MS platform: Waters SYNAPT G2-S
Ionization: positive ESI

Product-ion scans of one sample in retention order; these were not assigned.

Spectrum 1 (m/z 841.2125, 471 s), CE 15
mz: 841.210,839.574,839.462,839.265,838.202,838.149,835.152,832.685,832.281,829.217,827.987,825.686,825.613,820.908,820.078,818.446,818.073,815.306,806.157,805.328,793.407,786.686,782.808,767.293,757.657,753.305,738.184,721.016,717.932,717.429,684.462,619.247,136.075,129.103,86.097,84.081
rel. int.: 57,47,42,37,42,67,61,37,43,52,37,42,67,82,47,55,35,57,42,36,37,36,36,63,36,44,100,49,43,43,55,47,47,69,57,58

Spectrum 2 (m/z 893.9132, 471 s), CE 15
mz: 892.262,891.980,891.784,891.723,891.689,889.990,889.306,885.803,884.836,883.418,883.398,869.798,866.843,860.448,857.719,856.530,852.784,836.626,811.914,790.602,780.897,776.521,771.282,744.318,717.438,129.103,120.082,86.098
rel. int.: 95,100,51,92,51,51,47,51,46,44,51,43,45,53,60,45,47,54,43,47,44,46,59,45,58,65,88,46

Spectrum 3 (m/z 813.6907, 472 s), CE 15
mz: 813.689,808.924,806.944,806.807,805.879,804.506,803.656,803.294,800.089,788.166,787.145,783.245,777.801,777.741,775.362,774.048,768.357,767.405,760.840,759.774,754.681,753.657,750.293,740.453,734.838,734.579,727.689,724.901,716.768,704.152,684.854,680.512,664.999,129.104,120.080,84.081
rel. int.: 50,29,29,51,31,35,36,51,52,33,70,41,52,30,68,29,29,29,100,80,42,51,48,32,39,42,34,29,32,29,47,32,31,51,33,36

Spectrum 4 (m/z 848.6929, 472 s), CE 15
mz: 846.854,840.169,838.539,833.829,833.114,832.717,829.389,829.324,828.676,828.188,824.613,824.031,817.261,816.855,814.836,814.452,805.496,788.956,784.983,755.080,754.119,752.741,751.670,748.007,740.882,740.167,738.362,692.011,686.879,682.357,610.562,576.633,136.076,129.103,110.072,86.097
rel. int.: 61,30,56,33,42,31,33,73,40,32,51,40,34,33,58,32,36,45,60,35,100,31,31,42,34,35,35,34,67,40,36,32,56,98,32,38

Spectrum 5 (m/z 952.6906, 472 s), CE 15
mz: 950.627,950.533,949.816,949.652,948.557,948.385,947.884,947.197,946.783,941.532,940.956,940.831,936.686,927.011,924.795,920.813,919.928,917.690,917.401,908.078,904.367,900.916,886.336,880.316,866.061,857.705,825.001,820.156,819.196,799.739,717.936,129.102,110.072
rel. int.: 56,57,42,39,67,57,42,58,60,38,72,56,57,49,38,100,39,53,62,40,44,83,61,41,55,46,41,44,46,52,42,74,53

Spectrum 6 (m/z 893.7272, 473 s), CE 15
mz: 891.880,891.777,891.570,889.243,886.501,885.348,880.188,875.069,861.718,857.504,853.627,853.264,849.406,849.284,843.799,842.642,841.220,840.131,836.663,833.085,829.051,817.573,816.586,808.523,808.000,794.633,793.842,780.397,775.848,773.818,769.837,760.132,755.558,741.414,723.635,103.949
rel. int.: 60,46,43,49,50,48,36,68,53,41,45,69,68,100,42,42,36,46,45,63,50,49,61,60,36,35,39,39,52,39,38,54,48,58,37,35

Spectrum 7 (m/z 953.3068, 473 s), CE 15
mz: 953.320,951.230,950.705,950.535,948.707,944.519,941.968,940.294,937.540,934.877,934.492,920.090,914.468,907.629,907.458,901.610,897.347,890.382,881.696,881.187,872.342,825.998,824.996,824.500,811.199,779.488,717.434,129.103
rel. int.: 100,33,33,68,72,43,31,74,32,35,28,33,26,26,32,31,26,39,33,28,79,26,29,29,28,29,43,34

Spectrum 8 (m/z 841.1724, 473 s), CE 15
mz: 839.531,839.263,839.210,839.189,838.625,838.473,837.596,835.890,834.502,834.477,834.433,832.502,831.735,831.488,830.970,827.698,827.307,826.566,824.561,823.367,820.069,816.625,805.312,799.081,794.579,775.967,765.208,761.538,760.133,754.842,631.409,136.076,129.103,120.081,86.097,84.081
rel. int.: 50,31,63,66,32,32,53,51,69,31,49,37,34,48,31,32,42,31,31,40,100,58,29,32,29,32,54,37,68,45,48,32,84,74,38,39

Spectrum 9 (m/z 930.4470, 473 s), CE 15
mz: 928.924,928.742,928.564,928.408,927.753,926.932,926.446,923.846,923.587,923.020,922.174,920.468,918.015,915.733,909.692,893.815,874.242,873.906,864.878,861.019,860.621,860.198,854.829,849.439,838.915,837.809,819.887,810.387,806.492,798.121,775.081,734.313,86.097
rel. int.: 42,39,62,39,86,35,50,48,44,37,51,40,79,41,31,40,36,50,41,39,69,31,32,100,33,44,31,49,56,42,43,36,42

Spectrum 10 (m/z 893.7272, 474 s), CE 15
mz: 893.737,891.462,891.017,890.768,890.499,890.409,887.363,887.241,884.689,884.619,883.078,881.693,870.856,867.717,864.693,860.920,853.037,848.781,838.986,826.076,797.677,744.915,734.216,702.243,690.373,651.182,136.076,129.103,86.097
rel. int.: 48,82,49,51,51,47,50,55,60,54,54,52,70,94,43,55,41,100,45,50,43,42,42,43,44,43,48,76,53

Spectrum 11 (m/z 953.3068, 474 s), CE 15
mz: 953.293,951.386,951.065,950.946,950.448,949.071,946.094,944.235,934.774,934.075,931.553,931.302,925.618,924.386,923.762,906.932,906.672,901.427,862.363,848.387,797.599,768.937,730.505,129.103
rel. int.: 60,37,100,59,38,41,47,43,100,41,44,40,54,38,45,43,48,39,45,42,40,60,44,40

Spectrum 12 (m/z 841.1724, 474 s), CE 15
mz: 841.164,839.114,837.335,833.171,829.616,827.953,824.381,821.371,817.980,816.424,809.927,809.704,808.529,795.581,792.342,780.260,780.213,776.538,772.940,772.472,770.855,762.568,747.612,741.911,726.579,717.938,699.671,670.856,648.387,603.071,136.077,129.103,120.081,86.097,84.082,84.045
rel. int.: 54,69,44,35,30,38,46,40,32,39,33,35,42,39,37,46,55,47,30,64,46,36,34,35,49,39,36,30,39,32,46,100,56,99,52,34

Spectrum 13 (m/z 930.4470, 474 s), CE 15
mz: 928.475,928.377,927.784,925.864,925.776,925.310,924.365,920.091,917.096,915.307,910.285,905.294,904.498,902.057,899.049,894.002,893.004,886.106,884.054,871.531,868.420,857.403,856.766,845.200,835.620,829.257,812.337,805.786,801.493,778.283,769.779,744.103,136.077,120.082,86.097
rel. int.: 39,51,53,47,47,62,100,46,62,35,41,36,42,34,52,62,55,39,41,33,36,44,78,39,37,29,86,49,35,40,34,43,29,35,35

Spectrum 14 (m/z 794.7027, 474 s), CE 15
mz: 792.695,792.019,791.278,790.258,785.720,782.191,775.312,774.143,770.907,769.221,768.839,765.894,764.414,757.218,754.141,745.147,737.264,731.359,730.135,723.371,717.434,713.264,707.826,699.396,691.156,674.851,624.027,613.908,523.273,342.130,136.077,129.103,120.081,110.073,86.097,84.082
rel. int.: 76,63,31,51,42,38,34,61,50,48,32,46,40,40,44,49,35,32,41,33,63,43,43,57,43,33,38,38,33,33,35,98,82,54,52,100

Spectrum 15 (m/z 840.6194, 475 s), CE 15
mz: 839.081,839.026,838.864,838.263,833.898,832.560,831.365,830.163,827.547,827.448,820.646,820.036,817.942,816.564,815.438,814.071,811.558,804.044,793.645,790.148,787.034,782.732,782.461,780.474,763.751,752.114,744.502,717.936,657.527,136.075,129.102,120.081,101.071,86.097,84.082,70.065
rel. int.: 51,56,70,80,49,90,53,52,48,49,55,60,62,91,63,46,49,49,51,62,56,69,77,87,45,52,57,75,58,61,100,74,46,71,45,55

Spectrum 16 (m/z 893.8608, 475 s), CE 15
mz: 892.153,891.976,891.242,889.948,889.220,883.887,879.093,874.085,870.660,870.298,863.917,859.936,858.918,858.865,852.296,847.364,831.395,830.599,816.049,815.868,814.728,810.355,804.205,803.632,781.401,767.275,764.017,718.240,682.123,136.077,129.103,120.082,86.097,84.081
rel. int.: 54,100,30,33,30,45,41,61,42,89,62,35,28,30,45,32,63,41,32,36,41,45,30,30,36,33,45,40,33,33,60,45,43,43

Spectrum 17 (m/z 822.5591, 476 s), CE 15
mz: 818.924,814.617,813.971,812.659,810.249,809.448,806.494,806.178,797.471,792.533,792.083,787.986,784.561,781.918,781.005,767.719,759.190,752.227,742.348,739.271,737.583,734.749,724.700,721.561,718.184,682.825,678.371,677.183,658.578,558.489,136.078,129.104,120.083,110.072,86.098,84.081
rel. int.: 42,51,38,54,58,47,41,53,69,100,44,72,39,38,58,52,66,92,72,61,41,58,65,50,44,45,53,38,67,64,46,99,94,46,53,71

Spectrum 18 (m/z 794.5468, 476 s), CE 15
mz: 792.528,789.570,786.919,786.196,781.178,777.956,771.856,766.414,764.473,758.824,756.994,751.190,747.931,741.532,737.451,717.931,710.626,710.360,699.991,699.054,697.191,690.434,686.456,681.250,654.434,623.216,622.177,185.094,136.077,129.103,120.082,117.048,86.097,84.081,72.081,70.066
rel. int.: 40,40,37,51,47,59,30,34,31,34,59,32,36,42,36,47,38,31,36,55,46,64,39,37,30,44,30,36,74,94,83,45,80,100,31,35

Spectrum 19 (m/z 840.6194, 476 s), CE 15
mz: 837.838,837.550,835.979,833.840,833.531,831.925,831.821,830.186,828.826,828.178,828.024,826.743,826.352,824.236,821.641,811.243,809.027,808.953,793.338,783.957,770.774,749.336,744.312,725.183,717.428,716.387,699.732,679.884,654.592,644.975,338.398,136.076,129.103,120.082,86.097,84.081
rel. int.: 36,52,35,51,53,63,41,42,63,64,54,35,34,36,34,37,52,39,58,34,38,39,42,36,34,43,36,50,44,39,42,46,100,72,46,41

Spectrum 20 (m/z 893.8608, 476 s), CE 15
mz: 891.858,891.712,891.080,889.484,885.769,885.620,883.400,883.161,870.226,868.868,864.533,862.940,860.098,857.670,854.908,853.445,846.170,841.458,837.355,831.286,824.501,797.840,729.489,717.931,691.312,685.008,631.411,129.103,120.081,84.081
rel. int.: 50,48,75,100,75,60,95,61,50,47,50,49,72,56,71,61,75,62,74,59,53,71,66,52,78,49,49,68,57,63

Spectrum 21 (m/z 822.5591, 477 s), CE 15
mz: 820.004,818.761,817.450,816.831,815.107,814.239,806.769,806.493,804.883,804.694,804.513,803.728,801.151,799.301,796.089,787.859,785.694,784.687,783.875,783.190,777.978,773.446,768.789,764.445,758.179,749.826,745.726,745.684,673.375,643.592,136.075,129.102,120.082,86.096,84.082,70.067
rel. int.: 86,55,44,44,36,98,46,37,64,41,34,41,43,91,48,55,46,36,40,35,40,57,68,100,45,34,43,75,44,34,55,41,41,50,61,58

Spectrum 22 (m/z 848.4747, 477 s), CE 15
mz: 846.761,842.978,839.251,826.154,823.873,822.954,822.769,822.501,814.605,813.048,812.101,807.499,807.258,801.900,796.335,792.730,792.304,788.556,787.435,785.051,773.559,770.787,763.412,757.338,750.467,746.843,715.878,715.047,713.024,702.561,649.346,523.457,518.276,129.103,120.081,84.082
rel. int.: 59,31,45,40,100,53,66,37,29,52,40,30,72,44,45,29,38,29,33,43,27,28,27,30,29,28,53,29,37,27,37,27,28,52,63,38

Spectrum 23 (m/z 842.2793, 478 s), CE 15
mz: 840.499,839.783,839.686,839.669,839.474,837.022,834.244,833.800,832.830,829.438,826.728,823.860,821.153,818.080,810.947,799.551,791.361,790.473,786.922,774.522,763.700,759.488,757.697,757.388,756.839,737.447,732.855,656.767,635.087,542.476,136.076,129.103,120.082,116.052,86.097,84.081
rel. int.: 39,44,48,40,43,42,78,43,41,69,45,66,46,100,59,51,42,43,48,39,72,51,48,52,39,47,42,39,44,43,56,70,61,38,83,59

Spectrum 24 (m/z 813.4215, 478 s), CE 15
mz: 811.011,810.169,809.496,808.182,804.588,803.826,803.765,801.953,800.737,797.373,796.791,792.770,792.182,790.809,781.723,775.484,768.904,758.069,750.418,745.679,744.943,739.384,728.111,698.448,668.756,668.166,658.256,656.005,638.082,615.718,136.077,129.103,120.082,110.073,86.097,84.081
rel. int.: 43,69,31,60,36,31,71,51,32,59,40,40,81,38,38,68,38,36,55,31,35,58,33,40,31,31,39,30,33,41,62,100,74,38,56,52

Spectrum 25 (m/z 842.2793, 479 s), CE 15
mz: 840.080,836.341,833.577,831.332,831.002,830.695,830.560,830.451,827.151,826.085,825.987,817.533,816.967,816.917,815.114,812.134,804.661,804.019,803.278,802.798,800.606,798.599,793.488,789.914,783.714,762.689,759.508,728.534,722.518,711.664,654.104,136.076,129.103,120.081,86.097,84.081
rel. int.: 50,46,35,40,31,33,48,33,37,31,33,33,40,61,33,38,40,45,62,100,37,33,82,34,32,45,33,35,37,31,45,41,72,36,44,35

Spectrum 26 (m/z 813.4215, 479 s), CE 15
mz: 811.740,811.478,811.274,810.157,807.866,802.265,801.736,798.554,796.414,795.348,794.339,792.201,790.626,789.469,789.370,787.071,779.397,773.839,773.129,739.871,727.215,724.405,724.303,715.777,709.291,705.746,682.022,630.112,604.394,159.094,136.076,129.103,120.081,86.097,84.082,70.065
rel. int.: 32,78,36,44,31,30,100,41,39,30,64,44,43,33,63,36,42,45,52,36,33,33,53,49,32,64,30,30,58,38,58,75,77,37,44,41

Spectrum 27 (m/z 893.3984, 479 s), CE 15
mz: 891.223,890.245,889.703,887.615,885.540,884.330,881.391,881.181,868.455,865.861,865.751,863.119,855.823,850.498,850.277,847.432,846.287,840.321,836.401,828.666,823.064,807.106,804.552,801.202,792.085,790.369,781.434,779.811,760.409,727.694,717.431,114.144,102.003,86.097,77.069,63.027
rel. int.: 96,59,65,50,48,48,51,87,84,67,100,96,60,89,50,49,83,62,80,74,90,47,69,81,53,67,68,59,49,52,53,68,55,58,65,59

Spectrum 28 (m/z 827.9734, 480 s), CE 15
mz: 825.448,823.252,819.956,819.938,811.725,808.118,807.730,806.025,800.466,791.918,790.848,790.830,788.514,786.821,784.689,783.178,777.079,763.404,763.385,762.836,761.651,749.497,745.175,743.573,732.234,717.769,690.098,683.450,662.836,654.702,583.219,136.076,129.102,120.082,110.073,86.097
rel. int.: 73,39,51,86,100,47,81,39,46,86,40,81,47,42,57,48,39,61,88,46,50,40,63,41,52,39,71,75,50,47,47,64,74,85,46,72

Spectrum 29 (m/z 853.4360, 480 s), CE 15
mz: 853.430,851.389,847.451,847.066,844.939,842.363,841.310,837.177,834.023,832.882,832.067,826.559,820.661,816.512,810.434,809.245,805.421,797.735,797.581,794.227,792.712,788.784,787.326,781.314,773.904,757.837,755.422,717.253,680.725,136.077,129.103,120.082,110.072,86.097,84.082,70.065
rel. int.: 100,41,32,25,20,34,21,29,41,24,21,23,25,49,25,21,44,61,40,25,21,21,27,48,25,20,25,28,23,36,45,28,28,56,40,27

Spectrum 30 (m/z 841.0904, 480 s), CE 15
mz: 839.244,839.115,838.737,838.498,837.875,831.786,829.334,824.494,819.912,819.638,815.470,814.249,810.220,801.123,798.486,797.187,795.779,795.224,793.518,789.393,788.616,787.667,787.036,783.971,776.981,764.560,757.146,755.387,751.299,710.194,698.879,659.638,616.977,129.103,120.082,86.097
rel. int.: 45,75,42,30,36,39,34,47,30,45,32,33,32,31,33,34,69,30,35,29,98,35,44,34,57,38,34,52,38,35,40,69,32,64,100,70

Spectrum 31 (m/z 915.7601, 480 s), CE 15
mz: 914.255,914.100,912.964,912.714,909.809,908.589,906.521,906.487,902.986,895.711,893.851,889.111,888.755,885.881,876.536,874.049,871.691,867.008,863.790,862.945,859.167,846.232,842.518,839.226,833.010,829.868,826.918,817.636,774.000,719.584,701.353,643.328,136.076,129.102,86.097,84.081
rel. int.: 100,83,36,49,56,40,44,50,47,61,39,67,58,54,41,42,55,39,60,36,49,48,38,46,38,58,53,50,46,40,67,50,40,42,57,38

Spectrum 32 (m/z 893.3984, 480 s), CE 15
mz: 893.397,891.863,890.178,890.054,887.046,885.569,883.096,881.588,880.745,879.535,878.278,875.468,869.954,869.799,867.058,863.427,861.898,844.279,841.829,830.546,827.577,824.061,819.908,819.600,805.606,796.427,795.099,759.535,751.276,717.933,717.431,717.154,136.077,129.103,120.081,84.081
rel. int.: 79,100,58,36,71,80,37,57,35,40,36,38,52,59,45,38,48,37,46,55,75,35,50,39,72,62,42,35,49,38,53,51,60,92,55,48

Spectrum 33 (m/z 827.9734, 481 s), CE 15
mz: 821.227,819.021,818.991,816.713,813.803,810.926,810.057,805.116,802.793,795.190,794.831,794.199,791.839,783.695,773.555,767.321,761.886,757.986,757.296,755.222,751.779,736.961,730.201,723.759,709.939,703.936,697.992,676.720,670.032,627.985,601.660,136.075,129.104,120.081,86.097,84.082
rel. int.: 49,54,46,61,38,83,41,40,62,64,44,41,39,42,45,75,39,70,38,44,71,41,62,40,86,46,39,39,81,44,55,98,100,66,64,46

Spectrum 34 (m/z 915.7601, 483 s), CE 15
mz: 913.935,911.898,911.869,910.252,902.249,899.771,897.930,897.003,896.274,895.604,894.999,894.763,894.122,889.997,889.396,888.484,888.406,880.081,876.186,875.943,866.556,860.068,859.763,857.310,854.544,842.432,840.277,807.342,775.822,745.916,692.085,691.494,129.103,120.082,110.072,86.098
rel. int.: 30,31,53,57,38,39,39,66,32,43,27,46,100,59,28,28,31,33,31,31,43,39,43,31,43,77,42,52,37,27,28,30,34,32,29,31

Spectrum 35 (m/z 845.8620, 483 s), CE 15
mz: 843.567,840.639,839.563,838.612,834.057,831.804,831.343,830.747,827.008,820.060,817.983,814.192,811.230,809.507,806.334,805.817,793.411,790.137,785.402,783.533,774.257,758.240,754.027,752.083,747.893,746.396,692.055,615.149,129.103,120.082,116.156,105.953,86.967,65.974,59.065,58.976
rel. int.: 54,62,58,44,45,51,66,58,52,52,78,45,67,50,43,95,49,56,65,83,100,74,98,51,63,60,74,56,61,49,44,66,43,63,59,46

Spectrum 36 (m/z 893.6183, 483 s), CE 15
mz: 888.758,886.381,885.635,885.063,883.716,882.911,882.766,881.550,878.536,876.359,876.276,865.624,864.197,862.706,860.874,851.555,839.438,838.345,835.104,830.492,824.997,821.337,811.574,800.206,798.695,770.925,750.507,743.961,741.884,589.239,199.984,129.103,120.081,109.901,86.097,84.081
rel. int.: 46,49,40,46,41,60,52,38,47,57,39,52,40,80,75,45,52,86,56,74,49,46,40,40,38,44,70,45,82,57,40,92,100,38,61,85

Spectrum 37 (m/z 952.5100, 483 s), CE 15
mz: 952.511,950.741,950.685,950.581,946.899,942.308,941.915,941.765,940.441,939.216,938.901,936.873,935.332,929.790,929.156,924.073,919.941,919.883,919.290,910.759,907.039,878.817,832.158,819.154,752.148,717.431,704.774,205.127,161.904,136.076,129.102,120.082,86.097
rel. int.: 81,48,100,54,51,74,90,40,59,49,65,50,89,42,39,60,50,42,38,43,51,60,54,47,55,38,38,40,83,39,67,59,45

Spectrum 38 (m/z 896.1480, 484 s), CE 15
mz: 893.895,891.641,889.786,888.875,886.707,885.738,883.336,883.229,880.977,870.839,868.780,862.206,861.972,858.712,854.408,840.171,832.076,830.063,829.122,823.813,822.007,820.980,819.496,818.246,800.131,796.687,794.062,779.336,738.393,708.447,681.358,665.635,616.666,129.102,110.072,84.081
rel. int.: 43,51,100,36,92,74,44,36,47,34,50,37,34,42,58,56,49,42,61,37,33,39,40,42,40,42,36,35,40,42,35,87,42,61,37,37

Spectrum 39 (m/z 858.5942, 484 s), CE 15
mz: 856.667,855.225,852.927,852.842,851.639,848.527,840.534,839.080,837.165,835.457,827.340,822.746,820.649,819.712,816.762,810.225,804.310,802.304,798.470,793.689,792.539,773.412,771.071,768.016,765.891,758.976,758.850,752.087,733.968,727.018,725.825,721.520,713.296,129.104,120.082,86.097
rel. int.: 65,73,46,62,40,38,69,61,62,100,43,62,64,51,49,40,42,40,55,95,39,41,54,44,47,40,68,37,62,43,95,58,66,41,37,51

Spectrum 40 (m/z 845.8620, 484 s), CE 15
mz: 843.139,841.376,840.004,838.307,837.137,836.549,835.267,834.124,834.041,833.446,830.275,829.459,828.855,826.188,824.406,823.127,819.921,819.850,819.012,818.972,810.551,798.657,795.782,784.455,781.389,780.806,780.385,750.877,740.743,734.666,732.001,717.120,655.922,136.076,129.104,120.081
rel. int.: 38,33,47,91,47,36,48,37,36,35,35,34,47,43,58,38,34,100,55,40,45,39,41,34,37,41,36,41,45,34,33,39,46,36,50,63
